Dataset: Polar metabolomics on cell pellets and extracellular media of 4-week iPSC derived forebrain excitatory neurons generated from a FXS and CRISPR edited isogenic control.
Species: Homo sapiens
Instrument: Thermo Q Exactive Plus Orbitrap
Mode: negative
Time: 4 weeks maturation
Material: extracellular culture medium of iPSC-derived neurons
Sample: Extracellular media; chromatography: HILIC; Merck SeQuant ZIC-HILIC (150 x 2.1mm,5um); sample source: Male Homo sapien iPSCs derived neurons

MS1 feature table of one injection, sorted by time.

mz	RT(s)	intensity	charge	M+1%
251.105	609	4.4e5	-	-
220.084	609	4.3e5	-	-
252.100	609	4.1e5	-	-
227.105	609	4.1e5	-	-
269.116	609	4.0e5	-	-
282.111	609	3.9e5	-	-
222.078	609	3.7e5	-	-
239.069	609	3.6e5	-	-
229.073	609	3.4e5	-	-
249.089	609	3.2e5	-	-
268.096	609	3.2e5	-	-
258.100	609	3.2e5	-	-
259.095	609	3.1e5	-	-
254.105	609	3.1e5	-	-
266.116	609	3.0e5	-	-
231.089	609	3.0e5	-	-
221.068	609	2.9e5	-	-
281.116	609	2.9e5	-	-
273.111	609	2.9e5	-	-
238.073	609	2.8e5	-	-
296.127	609	2.8e5	-	-
238.085	609	2.7e5	-	-
270.111	609	2.7e5	-	-
226.110	609	2.6e5	-	-
242.068	609	2.6e5	-	-
253.121	609	2.6e5	-	-
285.111	609	2.5e5	-	-
240.100	609	2.5e5	-	-
279.100	609	2.5e5	-	-
308.127	609	2.4e5	-	-
233.104	609	2.4e5	-	-
312.122	609	2.3e5	-	-
280.096	609	2.3e5	-	-
195.051	609	2.3e5	-	-
224.058	609	2.3e5	-	-
257.079	609	2.3e5	-	-
265.085	609	2.2e5	-	-
252.089	609	2.2e5	-	-
226.085	609	2.2e5	-	-
260.116	609	2.2e5	-	-
245.079	609	2.2e5	-	-
256.095	609	2.2e5	-	-
235.074	609	2.1e5	-	-
236.094	609	2.1e5	-	-
263.105	609	2.1e5	-	-
283.132	609	2.0e5	-	-
110.071	609	1.9e5	-	-
297.111	609	1.9e5	-	-
298.106	609	1.8e5	-	-
245.116	609	1.8e5	-	-
244.120	609	1.8e5	-	-
309.111	609	1.8e5	-	-
260.079	609	1.8e5	-	-
293.116	609	1.8e5	-	-
228.053	609	1.8e5	-	-
245.104	609	1.7e5	-	-
238.110	609	1.7e5	-	-
248.115	609	1.7e5	-	-
235.083	609	1.7e5	-	-
258.111	609	1.7e5	-	-
305.127	609	1.6e5	-	-
254.116	609	1.6e5	-	-
243.089	609	1.6e5	-	-
290.116	609	1.5e5	-	-
289.106	609	1.5e5	-	-
242.080	609	1.5e5	-	-
279.111	609	1.5e5	-	-
266.080	609	1.4e5	-	-
272.116	609	1.4e5	-	-
300.122	609	1.4e5	-	-
205.035	609	1.4e5	-	-
234.063	609	1.4e5	-	-
284.091	609	1.4e5	-	-
262.085	609	1.3e5	-	-
118.950	609	1.3e5	-	-
251.069	609	1.3e5	-	-
274.095	609	1.3e5	-	-
425.081	610	3.8e5	-	-
303.084	611	4.3e5	1	11
78.958	612	8.8e5	-	-
199.969	612	3.0e5	-	-
285.073	612	1.7e5	-	-
131.035	613	8.7e5	-	-
219.562	615	3.5e5	-	-
118.997	615	2.4e5	-	-
149.008	616	1.2e5	-	-
225.985	618	1.2e5	-	-
76.969	619	5.3e5	-	-
121.028	619	3.7e5	-	-
158.943	619	1.9e5	-	-
96.976	619	1.7e5	-	-
91.029	620	5.5e5	-	-
172.957	623	8.2e5	-	-
136.051	623	2.8e5	-	-
108.019	623	1.2e5	-	-
131.035	625	3.5e5	-	-
95.979	625	2.6e5	-	-
154.946	625	2.4e5	-	-
93.008	625	1.5e5	-	-
187.062	625	1.3e5	-	-
119.024	625	1.3e5	-	-
256.991	625	1.3e5	-	-
321.131	626	5.5e5	1	13
162.959	626	1.6e5	-	-
202.073	626	1.2e5	-	-
198.078	626	1.1e5	-	-
136.050	629	2.9e5	-	-
87.044	631	3.4e5	-	-
131.035	631	3.4e5	-	-
209.030	632	8.8e5	1	7
312.008	632	2.2e5	-	-
147.029	632	1.4e5	-	-
83.024	635	8.4e5	-	-
210.972	635	4.0e5	-	-
136.051	635	2.9e5	-	-
200.965	635	2.4e5	-	-
110.969	635	1.5e5	-	-
287.954	635	1.9e5	-	-
288.950	636	7.1e5	-	-
262.954	636	1.3e5	-	-
270.940	637	1.1e5	-	-
390.982	638	3.1e5	1	18
313.005	639	8.8e5	-	-
216.918	639	1.9e5	-	-
194.936	639	1.7e5	-	-
158.934	639	1.6e5	-	-
252.915	640	1.6e5	-	-
118.941	641	5.5e5	-	-
75.007	641	3.9e5	-	-
352.959	641	2.6e5	1	9
131.035	641	2.5e5	-	-
136.050	641	2.0e5	-	-
98.963	642	6.4e5	-	-
336.859	642	6.1e5	-	-
138.970	642	4.1e5	-	-
79.956	642	1.6e5	-	-
97.958	644	5.6e5	-	-
195.926	645	3.4e5	-	-
232.883	645	1.6e5	-	-
330.842	645	1.3e5	-	-
176.916	647	4.3e5	-	-
314.865	647	2.5e5	1	19
218.905	647	2.1e5	-	-
254.894	647	2.1e5	-	-
314.877	647	1.9e5	-	-
80.964	648	3.5e5	-	-
236.884	648	2.2e5	-	-
175.936	648	1.1e5	-	-
96.968	649	8.2e5	-	-
115.075	649	5.8e5	-	-
143.107	649	4.5e5	-	-
78.958	649	3.6e5	-	-
111.007	649	3.5e5	-	-
142.050	649	2.3e5	-	-
109.040	651	1.0e6	-	-
456.809	651	2.1e5	-	-
294.994	654	9.7e5	1	5
293.998	654	2.6e5	-	-
191.009	654	1.4e5	-	-
238.892	654	1.3e5	-	-
288.988	654	1.2e5	-	-
145.051	655	9.7e5	-	-
91.029	655	8.4e5	1	7
129.018	655	8.3e5	1	6
82.029	655	5.9e5	-	-
122.035	655	5.9e5	-	-
92.024	655	5.9e5	-	-
148.051	655	5.8e5	-	-
131.035	655	5.5e5	-	-
136.051	655	5.2e5	-	-
134.035	655	4.9e5	-	-
85.028	655	4.7e5	-	-
121.040	655	4.2e5	-	-
105.045	655	4.0e5	-	-
130.040	655	3.5e5	-	-
157.051	655	3.5e5	-	-
107.024	655	3.5e5	-	-
159.067	655	3.2e5	-	-
175.062	655	3.0e5	-	-
108.019	655	3.0e5	-	-
90.008	655	2.7e5	-	-
125.035	655	2.5e5	-	-
162.066	655	2.4e5	-	-
186.078	655	2.3e5	-	-
93.008	655	2.1e5	-	-
149.046	655	2.0e5	-	-
187.062	655	1.8e5	-	-
177.077	655	1.7e5	-	-
152.046	655	1.7e5	-	-
173.046	655	1.7e5	-	-
158.934	655	1.6e5	-	-
146.035	655	1.6e5	-	-
146.071	655	1.6e5	-	-
160.051	655	1.6e5	-	-
116.024	655	1.4e5	-	-
150.030	655	1.3e5	-	-
123.019	655	1.3e5	-	-
134.071	655	1.3e5	-	-
216.089	655	1.3e5	-	-
114.019	655	1.2e5	-	-
